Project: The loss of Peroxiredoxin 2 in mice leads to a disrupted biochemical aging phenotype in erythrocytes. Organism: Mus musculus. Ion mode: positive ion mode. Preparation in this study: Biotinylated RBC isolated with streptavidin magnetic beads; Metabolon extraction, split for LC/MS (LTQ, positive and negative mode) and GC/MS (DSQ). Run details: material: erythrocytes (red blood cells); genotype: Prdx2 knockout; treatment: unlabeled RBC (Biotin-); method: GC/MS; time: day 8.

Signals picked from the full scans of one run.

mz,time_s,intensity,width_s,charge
242.2,199,8.3e4,2,1
208.1,199,2.1e5,2,-
142.3,199,8.4e4,2,-
119.1,199,7.5e4,3,-
196.1,200,1.3e5,2,-
71.3,200,1.2e5,1,-
267.1,200,7.2e4,4,-
93.2,201,7.4e4,3,-
51.2,201,7.6e4,2,-
99.0,202,2.0e5,2,-
146.3,202,1.5e5,2,-
104.1,202,8.7e4,1,-
206.4,202,1.0e5,2,-
116.4,202,6.8e4,2,-
187.1,203,7.6e4,2,-
145.4,203,2.5e5,2,-
190.2,203,1.3e5,1,-
189.2,203,2.4e5,1,-
133.1,203,2.3e5,2,1
65.3,203,1.8e5,2,-
52.1,203,1.8e5,2,-
50.9,203,1.0e5,1,-
105.1,203,7.5e4,1,-
200.1,204,9.3e4,1,-
281.4,204,8.5e4,1,-
119.6,204,2.5e5,2,-
169.2,204,9.1e4,1,-
84.1,205,1.4e5,3,-
98.8,205,8.0e4,3,-
98.2,205,6.9e4,4,-
141.8,205,3.0e5,2,-
99.2,205,2.0e5,2,-
89.1,205,1.0e5,2,-
62.1,205,1.0e5,2,-
114.3,205,2.2e5,2,-
141.2,205,2.0e5,1,-
67.1,205,1.8e5,1,-
85.1,205,1.8e5,3,-
53.1,205,1.6e5,2,-
128.2,205,1.1e5,2,-
88.1,205,1.1e5,2,-
237.2,205,9.1e4,1,1
63.0,205,8.2e4,2,-
112.4,205,6.8e4,2,-
96.1,206,1.2e5,5,-
65.2,206,9.7e4,2,-
240.9,206,7.7e4,1,-
187.7,207,1.8e5,2,-
119.8,207,1.4e5,2,-
267.1,207,1.2e5,1,-
128.5,207,1.3e5,1,-
60.1,208,9.9e4,1,-
98.1,208,6.9e4,1,-
173.4,208,6.8e4,1,-
157.2,208,7.1e4,2,-
206.2,209,8.6e4,2,-
241.0,209,1.2e5,1,-
143.2,209,7.7e4,2,-
282.0,209,7.6e4,3,-
208.1,210,1.7e5,3,-
209.1,210,9.9e4,2,-
133.3,210,8.7e4,1,-
187.1,210,8.5e4,2,-
204.2,210,7.0e4,3,-
129.1,210,3.2e5,2,-
98.1,210,2.1e5,2,-
170.6,210,1.2e5,2,-
133.0,210,1.1e5,3,-
97.2,210,7.5e4,1,-
115.1,211,3.0e5,1,-
190.2,211,2.5e5,1,-
132.1,211,2.4e5,1,-
171.1,211,2.3e5,2,-
79.7,211,2.3e5,1,-
158.2,211,2.0e5,1,-
103.1,211,1.9e5,1,-
84.3,211,1.8e5,2,-
191.1,211,1.7e5,2,-
118.1,211,1.7e5,1,-
169.0,211,1.2e5,1,-
157.6,211,1.0e5,1,-
178.2,211,9.4e4,1,-
65.3,211,6.9e4,2,-
237.1,211,1.7e5,1,1
128.2,211,9.2e4,3,-
78.9,211,8.3e4,2,-
111.2,211,1.2e5,2,-
96.2,211,8.3e4,2,-
110.7,211,9.8e4,3,-
52.1,212,1.9e5,1,-
119.8,212,1.1e5,3,-
119.2,213,8.0e4,1,-
152.2,213,7.1e4,2,-
150.2,213,6.8e4,2,-
178.1,213,3.2e5,1,1
162.2,213,1.9e5,1,-
133.2,213,9.3e4,3,-
151.1,213,3.3e5,2,-
186.1,213,2.0e5,1,-
169.2,213,1.8e5,1,-
282.1,213,1.0e5,1,-
174.2,213,9.6e4,3,-
187.3,213,9.1e4,3,-
206.3,213,8.0e4,2,-
63.0,213,7.7e4,4,-
78.9,214,1.0e5,1,-
111.1,214,8.1e4,1,-
155.2,214,1.9e5,2,-
153.3,214,1.1e5,1,-
96.2,214,1.1e5,2,-
127.2,214,1.2e5,1,-
139.3,214,1.1e5,1,-
96.8,214,1.0e5,2,-
126.1,214,9.1e4,2,-
53.1,214,3.2e5,1,-
129.2,214,2.6e5,1,-
83.3,214,2.4e5,1,-
112.2,214,2.0e5,1,-
154.7,214,1.9e5,2,-
88.1,214,1.7e5,1,-
67.1,214,1.1e5,2,-
97.1,214,1.1e5,2,-
82.1,214,1.1e5,1,-
154.0,214,8.2e4,2,-
91.0,216,8.1e4,1,-
88.1,216,1.1e5,1,-
60.1,216,9.8e4,1,-
52.1,217,8.1e4,2,-
148.1,217,2.2e5,2,-
149.1,217,1.6e5,2,1
66.0,217,1.3e5,2,-
190.3,217,9.3e4,2,-
117.1,217,7.9e4,1,-
209.1,217,8.9e4,2,-
120.1,218,2.6e5,1,1
190.7,218,9.5e4,3,-
205.3,218,7.8e4,1,-
91.0,218,7.6e4,1,-
105.2,219,2.8e5,1,-
144.2,219,1.1e5,1,-
79.1,219,7.2e4,1,-
129.1,219,1.4e5,2,-
143.2,219,1.0e5,1,-
146.1,219,1.0e5,3,-
96.0,219,9.2e4,1,-
103.1,219,8.7e4,2,-
145.2,220,2.3e5,2,-
68.6,220,1.1e5,3,-
56.1,220,2.2e5,2,-
66.1,220,1.2e5,3,-
67.2,220,6.8e4,2,-
70.0,220,3.2e5,2,-
71.0,220,2.8e5,1,-
57.1,220,2.0e5,2,-
54.2,220,9.5e4,3,-
104.2,220,8.1e4,1,-
51.1,221,7.8e4,6,-
117.1,221,1.0e5,2,-
209.1,221,1.0e5,1,-
101.1,221,8.1e4,2,-
100.1,221,2.3e5,2,-
157.5,221,2.3e5,1,-
102.1,221,1.3e5,1,-
173.3,221,1.3e5,1,-
128.1,221,1.1e5,1,-
142.1,221,1.1e5,1,-
115.0,221,7.3e4,2,-
67.9,221,7.2e4,2,-
60.1,221,8.2e4,2,-
176.9,222,8.1e4,2,-
50.3,222,7.3e4,2,-
191.2,222,2.1e5,3,-
206.4,222,1.5e5,2,-
206.0,222,1.2e5,3,-
189.5,222,1.1e5,1,-
266.2,222,8.7e4,1,-
267.1,222,7.2e4,2,-
115.3,222,7.2e4,1,-
265.1,223,2.7e5,1,-
249.2,223,1.9e5,1,1
193.1,223,1.6e5,3,-
209.1,223,1.6e5,1,-
280.0,223,1.4e5,1,-
105.1,223,1.3e5,1,1
125.1,223,1.2e5,1,-
279.4,223,9.4e4,2,-
119.2,223,8.1e4,3,-
278.6,223,7.0e4,2,-
248.1,223,6.9e4,1,-
71.6,223,1.2e5,2,-
218.9,223,8.3e4,1,-
220.1,224,2.3e5,1,-
175.1,224,1.9e5,1,1
205.0,224,1.8e5,1,-
177.1,224,7.7e4,3,-
87.1,224,6.7e4,2,-
263.3,224,2.3e5,2,1
133.1,224,1.8e5,3,-
189.1,224,1.4e5,2,-
83.3,224,7.1e4,2,-
